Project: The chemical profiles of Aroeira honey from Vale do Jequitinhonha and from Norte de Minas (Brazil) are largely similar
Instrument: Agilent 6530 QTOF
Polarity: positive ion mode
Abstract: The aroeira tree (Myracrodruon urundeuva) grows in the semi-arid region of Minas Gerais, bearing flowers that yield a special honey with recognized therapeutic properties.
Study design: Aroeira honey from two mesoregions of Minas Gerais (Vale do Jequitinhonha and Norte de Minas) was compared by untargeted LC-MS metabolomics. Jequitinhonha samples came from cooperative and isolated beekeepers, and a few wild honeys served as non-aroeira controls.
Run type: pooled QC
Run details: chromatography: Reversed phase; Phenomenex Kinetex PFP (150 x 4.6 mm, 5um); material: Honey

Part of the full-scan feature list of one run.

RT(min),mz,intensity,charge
9.73,123.044,1.8e3,-
9.74,118.917,2.4e3,-
9.74,271.083,2.0e3,-
9.74,129.102,1.5e3,-
9.74,211.129,1.4e3,-
9.75,513.158,5.0e3,1
9.75,209.115,2.9e3,-
9.75,161.059,1.6e3,-
9.75,381.141,1.6e3,-
9.75,151.111,1.4e3,-
9.75,216.979,1.2e3,-
9.76,345.150,2.1e3,-
9.76,123.099,1.9e3,-
9.76,547.200,1.9e3,1
9.77,265.024,1.6e3,-
9.77,265.143,1.5e3,-
9.77,123.081,1.2e3,-
9.77,135.080,1.1e3,-
9.78,253.104,3.1e3,1
9.78,171.055,2.6e3,-
9.78,349.100,1.7e3,-
9.78,123.116,1.6e3,-
9.78,533.220,1.6e3,-
9.78,349.138,1.5e3,-
9.78,371.123,1.4e3,-
9.78,297.240,1.7e3,-
9.78,167.067,1.6e3,-
9.78,111.081,1.2e3,-
9.78,325.270,1.1e3,-
9.79,331.128,3.0e3,-
9.79,415.255,2.8e3,-
9.79,432.281,2.5e3,-
9.79,127.040,1.7e3,-
9.80,160.075,2.5e3,-
9.80,225.105,1.8e3,-
9.80,409.183,1.8e3,-
9.80,382.142,1.2e3,-
9.80,313.175,1.1e3,-
9.81,195.092,4.2e3,-
9.81,311.113,3.8e3,-
9.81,367.077,3.3e3,1
9.81,293.099,2.0e3,-
9.81,244.942,1.5e3,-
9.81,304.120,1.2e3,-
9.82,353.157,3.3e3,-
9.82,229.096,2.7e3,-
9.82,213.101,1.9e3,-
9.82,179.068,1.4e3,-
9.82,181.122,1.1e3,-
9.82,239.082,1.1e3,-
9.82,145.051,1.1e3,-
9.83,324.134,4.3e3,1
9.83,381.121,3.8e3,-
9.83,333.153,2.5e3,-
9.83,309.161,1.7e3,-
9.83,221.114,1.5e3,-
9.83,162.112,1.3e3,-
9.83,140.987,1.1e3,-
9.85,128.070,2.3e3,-
9.85,357.152,1.4e3,-
9.86,273.123,3.9e3,-
9.86,161.066,2.1e3,-
9.86,126.967,1.3e3,-
9.86,439.187,1.1e3,-
9.87,451.215,2.1e3,-
9.87,315.156,1.6e3,-
9.87,267.063,1.5e3,-
9.88,361.117,2.3e3,-
9.88,109.065,1.5e3,-
9.88,367.071,1.3e3,-
9.88,513.158,4.4e3,-
9.88,152.981,1.3e3,-
9.88,245.080,1.2e3,-
9.88,250.141,1.1e3,-
9.89,188.070,1.2e3,-
9.89,336.108,1.2e3,-
9.90,262.109,1.3e3,-
9.90,533.220,1.2e3,-
9.90,155.070,1.1e3,-
9.91,107.085,2.2e3,-
9.91,145.100,1.8e3,-
9.91,172.039,1.8e3,-
9.91,309.097,1.7e3,-
9.91,163.112,1.6e3,-
9.91,265.021,1.4e3,-
9.91,161.061,1.3e3,-
9.91,139.074,1.2e3,-
9.92,131.085,4.9e3,-
9.92,307.115,4.4e3,-
9.92,227.127,1.7e3,-
9.92,308.111,1.7e3,-
9.92,111.044,1.6e3,-
9.92,135.081,1.2e3,-
9.92,183.100,1.2e3,-
9.92,137.096,1.1e3,-
9.93,135.044,4.7e3,1
9.93,121.100,2.3e3,-
9.93,167.107,2.0e3,-
9.93,265.076,1.5e3,-
9.93,119.086,1.5e3,-
9.93,107.049,1.5e3,-
9.93,170.116,1.3e3,-
9.93,207.033,1.2e3,-
9.94,191.107,3.8e3,1
9.94,142.122,2.6e3,-
9.94,232.132,2.0e3,-
9.94,153.054,1.4e3,-
9.94,465.195,1.1e3,-
9.94,375.117,1.1e3,-
9.94,304.175,3.4e3,-
9.94,147.079,1.5e3,-
9.94,110.070,1.3e3,-
9.94,123.080,1.3e3,-
9.95,352.211,2.1e3,-
9.95,125.095,1.8e3,-
9.95,333.153,1.7e3,-
9.95,350.122,1.2e3,-
9.96,349.123,5.1e3,-
9.96,360.106,3.9e3,-
9.96,315.140,2.3e3,-
9.96,116.929,1.3e3,-
9.96,153.089,1.1e3,-
9.96,518.161,1.1e3,-
9.97,367.074,1.4e3,-
9.97,365.101,1.2e3,-
9.97,201.123,1.1e3,-
9.98,267.114,3.1e3,-
9.98,165.055,1.5e3,-
9.98,288.124,1.1e3,-
9.99,335.103,1.7e3,-
9.99,261.127,1.4e3,-
9.99,160.075,1.4e3,-
9.99,155.106,1.2e3,-
9.99,309.124,2.7e3,-
9.99,186.148,1.3e3,-
9.99,391.154,1.3e3,-
10.00,109.101,4.6e3,1
10.00,159.067,3.3e3,-
10.00,384.156,2.5e3,-
10.00,330.133,1.9e3,-
10.01,238.107,1.7e3,-
10.01,194.117,1.6e3,-
10.01,158.096,1.5e3,-
10.01,148.074,1.2e3,-
10.02,226.142,1.9e3,-
10.02,333.186,1.6e3,-
10.02,388.128,1.1e3,-
10.03,161.061,1.3e3,-
10.04,393.104,1.6e3,-
10.05,149.060,1.9e3,-
10.05,333.149,1.8e3,-
10.05,121.097,1.3e3,-
10.05,137.094,1.1e3,-
10.05,265.024,1.5e3,-
10.06,155.033,2.7e3,-
10.06,241.943,2.4e3,-
10.06,388.130,1.3e3,-
10.07,363.197,2.8e3,-
10.07,151.111,2.0e3,-
10.07,109.065,1.8e3,-
10.07,329.174,1.7e3,-
10.07,211.094,1.3e3,-
10.07,147.045,1.2e3,-
10.07,118.064,1.2e3,-
10.07,429.162,1.1e3,-
10.08,367.128,3.7e3,1
10.08,255.110,2.9e3,-
10.08,127.039,2.4e3,-
10.08,151.077,1.4e3,-
10.08,293.098,1.3e3,-
10.08,123.115,1.3e3,-
10.09,367.131,3.3e3,1
10.09,137.057,1.3e3,-
10.10,423.087,2.9e3,1
10.10,231.076,2.6e3,-
10.10,357.152,1.5e3,-
10.10,411.186,1.2e3,-
10.10,206.080,3.8e3,-
10.10,150.091,3.0e3,-
10.10,148.075,3.0e3,-
10.10,133.063,2.5e3,-
10.10,343.132,2.1e3,-
10.10,312.115,1.2e3,-
10.10,549.214,1.2e3,1
10.10,273.126,1.1e3,-
10.11,383.098,4.9e3,1
10.11,146.059,4.3e3,1
10.11,300.123,4.2e3,-
10.11,362.196,3.2e3,-
10.11,132.044,2.9e3,-
10.11,413.062,1.7e3,-
10.11,176.070,1.4e3,-
10.11,377.086,1.4e3,-
10.12,425.158,3.5e3,1
10.12,418.241,3.2e3,1
10.12,136.075,2.7e3,-
10.12,459.280,2.6e3,-
10.12,232.028,1.6e3,-
10.12,188.036,1.1e3,-
10.13,139.111,3.2e3,-
10.13,225.148,2.3e3,-
10.13,103.054,1.8e3,-
10.13,254.116,1.7e3,-
10.13,267.114,1.7e3,-
10.13,353.109,1.7e3,-
10.13,215.126,1.4e3,-
10.14,367.077,3.4e3,-
10.14,476.306,2.8e3,-
10.14,333.184,2.8e3,-
10.14,352.141,1.8e3,-
10.14,149.058,1.4e3,-
10.14,259.150,1.1e3,-
10.15,314.128,3.9e3,-
10.15,150.124,1.7e3,-
10.15,317.154,1.5e3,-
10.15,104.108,1.3e3,-
10.15,162.091,4.8e3,-
10.16,180.101,4.6e3,1
10.16,227.108,2.6e3,-
10.16,129.069,2.0e3,-
10.16,343.137,1.8e3,-
10.16,112.076,1.7e3,-
10.16,205.017,1.5e3,-
10.17,391.283,2.7e3,-
10.17,211.028,2.2e3,-
10.17,200.105,2.2e3,-
10.17,134.059,2.2e3,-
10.17,350.127,1.9e3,-
10.17,331.135,1.4e3,-
10.17,167.061,1.1e3,-
10.18,309.159,4.3e3,1
10.18,455.181,4.1e3,1
10.18,121.028,2.9e3,-
10.18,381.144,2.2e3,1
10.18,123.100,2.1e3,-
10.18,295.050,1.5e3,-
10.18,111.087,1.2e3,-
10.18,137.963,1.1e3,-
10.18,195.055,1.1e3,-
10.19,118.918,2.4e3,-
10.19,255.059,2.0e3,-
10.19,159.011,1.9e3,-
10.19,213.073,1.5e3,-
10.19,306.206,1.5e3,-
10.19,119.087,1.2e3,-
10.19,249.044,1.2e3,-
10.19,245.082,1.2e3,-
10.19,309.120,1.1e3,-
10.19,273.184,1.1e3,-
10.19,153.136,1.1e3,-
10.20,233.077,4.0e3,-
10.20,147.079,3.9e3,-
10.20,315.155,2.1e3,-
10.20,349.180,1.6e3,-
10.20,105.033,1.4e3,-
10.20,136.112,1.2e3,-
10.21,279.157,1.9e3,-
10.21,353.149,1.8e3,-
10.21,495.240,1.5e3,-
10.21,316.155,1.1e3,-
10.21,140.984,1.1e3,-
10.21,348.105,2.3e3,-
10.21,209.153,2.1e3,-
10.21,109.073,1.5e3,-
10.21,367.128,1.5e3,-
10.21,549.210,1.3e3,-
10.21,125.095,1.2e3,-
10.21,167.034,1.1e3,-
10.21,201.119,1.1e3,-
10.22,274.107,1.4e3,-
10.23,373.144,1.4e3,-
10.23,394.172,1.3e3,-
10.24,273.100,1.6e3,-
10.24,241.099,1.5e3,-
10.24,449.790,1.1e3,-
10.25,420.155,4.2e3,1
10.25,297.239,2.4e3,-
10.25,153.128,1.8e3,-
10.25,297.096,1.7e3,-
10.25,275.110,1.1e3,-
10.26,251.119,2.2e3,-
10.26,150.127,1.3e3,-
10.26,279.162,1.2e3,-
10.26,141.126,1.2e3,-
10.26,303.147,1.2e3,-
10.26,335.102,2.1e3,-
10.26,369.145,1.6e3,-
10.26,323.138,1.3e3,-
10.26,341.264,1.2e3,-
10.26,162.131,1.1e3,-
10.27,135.043,4.5e3,-
10.27,309.103,3.4e3,-
10.27,107.084,3.1e3,-
10.27,265.022,2.0e3,-
10.27,367.066,1.6e3,-
10.28,119.085,4.5e3,-
10.28,165.126,3.5e3,-
10.28,161.131,3.2e3,-
10.28,135.116,2.3e3,-
10.28,133.099,1.4e3,-
10.29,159.067,3.3e3,-
10.29,147.116,3.2e3,-
10.29,439.187,2.6e3,-
10.29,179.141,2.2e3,-
10.29,123.115,2.2e3,-
10.29,151.075,1.7e3,-
10.29,150.095,1.4e3,-
10.29,308.108,1.3e3,-
10.30,309.100,3.2e3,-
10.30,267.062,2.7e3,-
10.30,475.205,2.0e3,-
10.30,335.098,1.8e3,-
10.30,349.182,1.2e3,-
10.30,167.105,1.2e3,-
10.30,245.076,1.1e3,-
10.31,416.248,1.8e3,-
10.31,357.110,1.5e3,-
10.31,327.133,1.1e3,-
10.32,337.124,2.2e3,-
10.32,270.111,2.1e3,-
10.32,289.124,1.3e3,-
10.32,288.122,3.6e3,-
10.32,258.111,1.4e3,-
10.32,242.116,1.3e3,-
10.32,378.091,1.3e3,-
10.32,141.957,1.2e3,-
10.32,153.090,1.1e3,-
10.33,265.022,1.8e3,-
10.33,425.161,1.2e3,-
10.33,105.032,1.2e3,-
10.33,207.030,1.1e3,-
10.33,216.122,1.1e3,-
10.34,367.128,3.7e3,1
10.34,347.121,2.8e3,-
10.34,365.102,2.5e3,-
10.34,943.990,1.5e3,-
10.34,111.089,1.2e3,-
10.35,249.042,1.2e3,-
10.35,271.113,1.1e3,-
10.35,144.100,1.1e3,-
10.36,196.093,2.0e3,-
10.36,361.138,1.8e3,-
10.36,435.184,1.3e3,-
10.36,225.147,1.1e3,-
10.37,137.058,1.9e3,-
10.37,315.134,3.8e3,-
10.37,111.043,2.4e3,-
10.37,241.103,1.7e3,-
10.37,343.168,1.1e3,-
10.38,349.178,1.4e3,-
10.38,395.158,1.3e3,-
10.38,134.892,1.1e3,-
10.39,309.100,2.0e3,-
10.39,137.095,1.9e3,-
10.39,116.929,1.4e3,-
10.39,126.966,1.2e3,-
10.39,460.159,1.2e3,-
10.39,144.080,1.1e3,-
10.39,455.178,1.1e3,-
10.40,121.100,3.1e3,-
10.40,207.099,2.0e3,-
10.40,266.117,1.9e3,-
10.41,149.095,4.8e3,1
10.41,147.116,1.8e3,-
10.41,353.117,1.7e3,-
10.41,273.184,1.3e3,-
10.41,388.133,1.3e3,-
10.41,179.067,1.2e3,-
10.42,118.916,2.3e3,-
10.42,321.094,1.7e3,-
10.42,131.083,1.4e3,-
10.42,161.131,1.4e3,-
10.42,289.158,1.4e3,-
10.42,257.134,1.1e3,-
10.43,284.221,4.4e3,1
10.43,425.166,1.5e3,-
10.43,293.124,1.2e3,-
10.43,477.822,1.1e3,-
10.43,315.151,2.1e3,-
10.43,138.092,1.8e3,-
10.43,150.125,1.4e3,-
10.43,303.146,1.3e3,-
10.43,363.112,1.1e3,-
10.44,503.306,2.2e3,-
10.44,520.334,1.6e3,1
10.45,195.032,2.6e3,-
10.45,520.329,2.0e3,1
10.45,149.057,1.9e3,-
10.45,225.147,1.9e3,-
10.45,229.016,1.9e3,-
10.45,293.099,1.6e3,-
10.45,162.110,1.6e3,-
10.45,219.061,1.6e3,-
10.45,227.117,1.5e3,-
10.45,185.071,1.4e3,-
10.45,407.225,1.4e3,-
10.45,127.038,1.3e3,-
10.45,235.027,1.3e3,-
10.45,139.005,1.2e3,-
10.46,189.127,4.3e3,1
